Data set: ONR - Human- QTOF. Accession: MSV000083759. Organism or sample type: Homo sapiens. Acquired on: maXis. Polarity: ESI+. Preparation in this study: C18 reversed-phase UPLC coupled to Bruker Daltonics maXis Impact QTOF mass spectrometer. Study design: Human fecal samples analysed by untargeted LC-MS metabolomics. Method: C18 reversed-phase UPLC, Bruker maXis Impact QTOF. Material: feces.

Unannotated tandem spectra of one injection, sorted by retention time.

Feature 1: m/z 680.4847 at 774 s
Mass | 680.484 | 479.331 | 677.447 | 311.301 | 283.263 | 661.460 | 480.334 | 661.795 | 678.476 | 677.138 | 662.129 | 677.955 | 158.965 | 253.109 | 677.790 | 284.275 | 678.209 | 265.109
Abund | 1.00 | 0.04 | 0.02 | 0.02 | 0.02 | 0.02 | 0.01 | 0.01 | 0.01 | 0.01 | 0.01 | 0.01 | 0.01 | 0.01 | 0.01 | 0.01 | 0.01 | 0.01

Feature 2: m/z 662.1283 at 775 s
Mass | 662.129 | 658.972 | 659.478 | 658.474 | 659.974 | 660.489 | 479.330 | 647.768 | 209.082 | 311.301 | 618.430 | 226.955 | 416.278
Abund | 1.00 | 0.36 | 0.24 | 0.12 | 0.07 | 0.06 | 0.05 | 0.03 | 0.03 | 0.02 | 0.02 | 0.02 | 0.02

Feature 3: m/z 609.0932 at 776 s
Mass | 609.092 | 479.328 | 607.351 | 606.426
Abund | 1.00 | 0.01 | 0.01 | 0.01

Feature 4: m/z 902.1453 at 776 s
Mass | 902.146 | 900.618 | 173.156
Abund | 1.00 | 0.01 | 0.01

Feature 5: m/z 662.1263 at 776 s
Mass | 658.972 | 662.125 | 659.474 | 658.469 | 659.976 | 660.477 | 479.332 | 658.898 | 123.043 | 231.067 | 660.384 | 311.297 | 407.269 | 559.391 | 129.091 | 487.333 | 591.512 | 608.749
Abund | 1.00 | 0.74 | 0.64 | 0.39 | 0.21 | 0.08 | 0.02 | 0.02 | 0.02 | 0.01 | 0.01 | 0.01 | 0.01 | 0.01 | 0.01 | 0.01 | 0.01 | 0.01

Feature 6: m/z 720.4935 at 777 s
Mass | 720.495 | 717.498 | 233.178 | 718.003 | 175.133 | 117.092 | 480.335 | 661.456 | 351.225 | 291.220 | 525.354 | 429.283
Abund | 1.00 | 0.09 | 0.07 | 0.06 | 0.05 | 0.04 | 0.04 | 0.04 | 0.03 | 0.03 | 0.03 | 0.03

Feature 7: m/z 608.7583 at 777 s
Mass | 608.758 | 479.330 | 605.428 | 173.158 | 123.043
Abund | 1.00 | 0.02 | 0.01 | 0.01 | 0.01

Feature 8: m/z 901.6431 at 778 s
Mass | 901.643 | 899.607 | 900.116 | 173.154
Abund | 1.00 | 0.01 | 0.01 | 0.01

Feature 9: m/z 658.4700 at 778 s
Mass | 658.469 | 283.268 | 311.297 | 479.333 | 181.083 | 284.268
Abund | 1.00 | 0.02 | 0.01 | 0.01 | 0.01 | 0.01

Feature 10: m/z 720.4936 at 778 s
Mass | 720.492 | 175.135 | 117.093 | 717.499 | 409.266 | 680.482 | 233.176 | 658.472 | 672.134 | 717.419 | 115.077 | 479.329 | 291.216 | 186.126 | 380.252
Abund | 1.00 | 0.06 | 0.06 | 0.04 | 0.03 | 0.03 | 0.03 | 0.03 | 0.03 | 0.03 | 0.03 | 0.03 | 0.03 | 0.03 | 0.02

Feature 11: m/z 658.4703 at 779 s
Mass | 658.470 | 283.267 | 311.296 | 479.331 | 312.307 | 656.118 | 284.268
Abund | 1.00 | 0.01 | 0.01 | 0.01 | 0.01 | 0.01 | 0.01

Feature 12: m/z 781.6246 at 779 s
Mass | 781.625 | 725.843 | 726.174 | 479.331 | 725.496 | 779.517 | 778.200 | 680.983
Abund | 1.00 | 0.02 | 0.01 | 0.01 | 0.01 | 0.01 | 0.01 | 0.01

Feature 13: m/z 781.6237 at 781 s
Mass | 781.624 | 725.834 | 479.326 | 725.503 | 726.181
Abund | 1.00 | 0.01 | 0.01 | 0.01 | 0.01

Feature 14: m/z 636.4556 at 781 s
Mass | 636.455 | 633.457 | 479.327 | 608.757 | 634.466 | 480.333 | 311.300 | 283.267 | 123.040 | 162.999 | 633.387 | 132.988 | 633.348 | 223.094 | 226.952 | 284.275 | 93.035
Abund | 1.00 | 0.03 | 0.03 | 0.02 | 0.02 | 0.02 | 0.02 | 0.01 | 0.01 | 0.01 | 0.01 | 0.01 | 0.01 | 0.01 | 0.01 | 0.01 | 0.01

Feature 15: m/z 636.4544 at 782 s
Mass | 636.454 | 311.295 | 634.454 | 633.454 | 283.269 | 608.755 | 609.091 | 226.951 | 195.103 | 633.528 | 633.391 | 312.302 | 480.333 | 634.389
Abund | 1.00 | 0.01 | 0.01 | 0.01 | 0.01 | 0.01 | 0.01 | 0.01 | 0.01 | 0.01 | 0.01 | 0.01 | 0.01 | 0.01

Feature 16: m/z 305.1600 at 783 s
Mass | 305.159 | 303.145 | 167.997
Abund | 1.00 | 0.11 | 0.04

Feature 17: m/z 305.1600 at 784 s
Mass | 305.159 | 303.141 | 246.121 | 249.111
Abund | 1.00 | 0.14 | 0.03 | 0.02

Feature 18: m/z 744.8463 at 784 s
Mass | 744.846 | 725.503 | 726.166 | 725.834 | 720.156 | 479.329 | 720.827 | 720.492 | 676.463 | 726.830 | 742.829 | 480.333 | 725.164 | 742.510 | 721.153 | 186.127 | 741.656 | 726.497
Abund | 1.00 | 0.16 | 0.12 | 0.12 | 0.07 | 0.06 | 0.04 | 0.03 | 0.03 | 0.03 | 0.02 | 0.02 | 0.02 | 0.02 | 0.02 | 0.02 | 0.02 | 0.02

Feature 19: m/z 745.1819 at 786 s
Mass | 745.180 | 725.833 | 725.505 | 726.165 | 720.487 | 480.328 | 720.148 | 726.501 | 743.499 | 742.518 | 676.454 | 742.455 | 743.431 | 137.058 | 743.572 | 181.086 | 720.825 | 703.476
Abund | 1.00 | 0.11 | 0.07 | 0.05 | 0.05 | 0.03 | 0.03 | 0.03 | 0.02 | 0.02 | 0.02 | 0.02 | 0.01 | 0.01 | 0.01 | 0.01 | 0.01 | 0.01

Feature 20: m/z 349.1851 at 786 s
Mass | 349.187 | 347.167 | 193.086 | 293.134 | 292.126 | 347.258
Abund | 1.00 | 0.26 | 0.04 | 0.04 | 0.03 | 0.03

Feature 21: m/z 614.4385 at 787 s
Mass | 614.439 | 479.326 | 480.330 | 283.265 | 611.308 | 181.084 | 226.952 | 165.052 | 253.140 | 312.300 | 612.419 | 311.146 | 251.123 | 164.081 | 217.112
Abund | 1.00 | 0.28 | 0.04 | 0.04 | 0.03 | 0.02 | 0.02 | 0.02 | 0.02 | 0.02 | 0.02 | 0.02 | 0.02 | 0.02 | 0.02

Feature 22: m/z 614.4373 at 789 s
Mass | 614.436 | 479.325 | 216.921 | 480.325 | 226.953 | 217.102 | 153.054 | 611.310 | 158.965 | 611.428 | 344.776 | 284.268
Abund | 1.00 | 0.19 | 0.04 | 0.04 | 0.02 | 0.02 | 0.02 | 0.02 | 0.02 | 0.02 | 0.02 | 0.02

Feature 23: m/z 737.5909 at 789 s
Mass | 737.591 | 226.952 | 216.922 | 735.487 | 479.322 | 218.920 | 90.975 | 735.178 | 734.493 | 691.449 | 394.882 | 480.324 | 735.138
Abund | 1.00 | 0.13 | 0.08 | 0.08 | 0.08 | 0.03 | 0.03 | 0.03 | 0.03 | 0.03 | 0.03 | 0.03 | 0.02

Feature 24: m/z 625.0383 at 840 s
Mass | 622.028 | 623.031 | 540.006 | 477.989 | 558.016 | 475.994 | 393.971 | 455.988 | 413.978 | 415.973 | 541.010 | 331.953
Abund | 1.00 | 0.18 | 0.12 | 0.04 | 0.04 | 0.03 | 0.02 | 0.02 | 0.02 | 0.02 | 0.02 | 0.01
